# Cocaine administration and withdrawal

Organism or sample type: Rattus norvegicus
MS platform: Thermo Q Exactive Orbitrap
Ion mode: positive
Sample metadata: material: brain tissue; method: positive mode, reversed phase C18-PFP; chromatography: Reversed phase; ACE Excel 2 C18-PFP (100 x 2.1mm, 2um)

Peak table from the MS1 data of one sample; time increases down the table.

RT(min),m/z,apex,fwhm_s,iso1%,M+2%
1.26,360.2,4.7e4,2,27,-
1.27,909.4,1.0e5,2,-,-
1.27,976.9,8.1e4,3,92,25
1.27,305.1,4.0e4,2,-,-
1.27,282.0,3.8e4,2,-,-
1.27,999.3,3.4e4,3,-,-
1.27,269.2,3.1e4,2,-,-
1.28,990.7,1.3e5,3,-,-
1.28,478.2,7.4e4,1,30,6
1.28,168.2,4.8e4,19,-,-
1.28,129.2,3.5e4,18,-,-
1.28,965.4,3.4e4,2,72,-
1.28,161.3,7.0e4,3,-,-
1.28,442.1,6.9e4,3,22,26
1.28,205.2,5.1e4,2,-,-
1.28,177.2,5.1e4,2,-,-
1.28,204.1,3.3e4,9,-,-
1.29,376.2,6.1e4,2,28,17
1.29,991.4,4.1e4,5,-,-
1.29,200.2,4.1e4,3,-,-
1.29,83.0,3.7e4,8,-,-
1.29,213.1,3.5e4,11,-,-
1.29,146.2,3.5e4,11,-,-
1.29,253.1,3.4e4,2,-,-
1.29,368.8,3.3e4,2,-,-
1.29,369.8,3.0e4,1,-,-
1.30,387.1,1.1e5,2,19,5
1.30,353.0,5.5e4,2,-,-
1.30,298.1,4.0e4,2,-,-
1.30,148.1,7.0e4,3,-,-
1.31,315.0,4.1e4,2,-,-
1.32,193.1,4.8e4,3,-,-
1.32,157.2,4.5e4,3,-,-
1.32,189.2,3.9e4,5,-,-
1.32,488.0,1.2e5,2,-,-
1.32,371.0,9.2e4,2,29,28
1.32,916.3,5.6e4,2,-,-
1.32,753.7,3.4e4,2,-,-
1.32,385.2,2.9e4,3,-,-
1.33,425.7,9.7e4,2,26,-
1.33,222.2,7.9e4,5,-,-
1.33,918.1,7.2e4,2,-,-
1.33,240.2,6.9e4,2,-,-
1.33,749.3,5.4e4,2,35,-
1.33,269.2,5.3e4,2,-,-
1.33,330.0,4.9e4,2,-,-
1.33,433.1,4.4e4,3,-,-
1.33,113.2,3.8e4,3,-,-
1.34,262.0,6.8e4,2,20,-
1.34,433.6,5.2e4,3,-,-
1.34,261.3,3.8e4,3,-,-
1.34,425.1,3.1e4,3,-,-
1.34,228.2,2.9e4,3,-,-
1.34,207.1,2.9e4,3,-,-
1.34,206.2,6.6e4,2,-,-
1.35,278.1,8.1e4,2,-,-
1.35,203.2,3.7e4,2,-,-
1.36,361.1,1.2e5,2,22,11
1.36,400.0,6.5e4,2,30,-
1.36,255.5,8.4e4,2,-,-
1.36,510.1,6.1e4,2,34,-
1.36,349.0,4.4e4,5,28,-
1.36,466.6,4.3e4,2,-,-
1.36,353.4,3.4e4,4,-,-
1.36,440.1,3.1e4,2,37,-
1.37,180.1,7.0e4,6,-,-
1.37,364.0,6.6e4,5,-,-
1.37,353.8,5.9e4,3,29,15
1.37,150.2,5.5e4,3,-,-
1.37,408.0,4.9e4,2,-,-
1.37,101.2,4.8e4,3,-,-
1.37,314.2,3.9e4,3,-,-
1.37,141.2,3.4e4,3,-,-
1.37,189.1,2.9e4,2,-,-
1.38,383.1,9.6e4,2,34,-
1.38,258.1,5.2e4,2,-,-
1.38,226.2,4.3e4,3,-,-
1.38,253.0,3.5e4,2,-,-
1.38,311.1,3.2e4,2,-,-
1.38,325.0,3.2e4,4,-,-
1.38,409.0,2.8e4,2,-,-
1.38,485.8,6.3e4,2,-,-
1.38,218.1,4.9e4,3,-,-
1.39,357.2,7.3e4,2,24,-
1.40,230.3,5.7e4,2,-,-
1.41,397.0,4.2e4,2,38,18
1.41,259.1,7.0e4,2,-,-
1.41,208.0,6.1e4,2,-,-
1.41,331.0,2.9e4,2,-,-
1.42,211.0,4.5e4,3,-,-
1.42,176.2,3.5e4,3,-,-
1.42,219.1,3.5e4,2,-,-
1.42,247.1,3.2e4,2,-,-
1.42,405.2,3.2e4,2,-,-
1.43,346.1,6.5e4,5,36,-
1.43,423.8,6.3e4,3,23,-
1.43,473.9,3.8e4,1,-,-
1.43,461.8,3.2e4,2,-,-
1.44,476.6,7.6e4,2,-,-
1.44,500.9,6.8e4,4,22,-
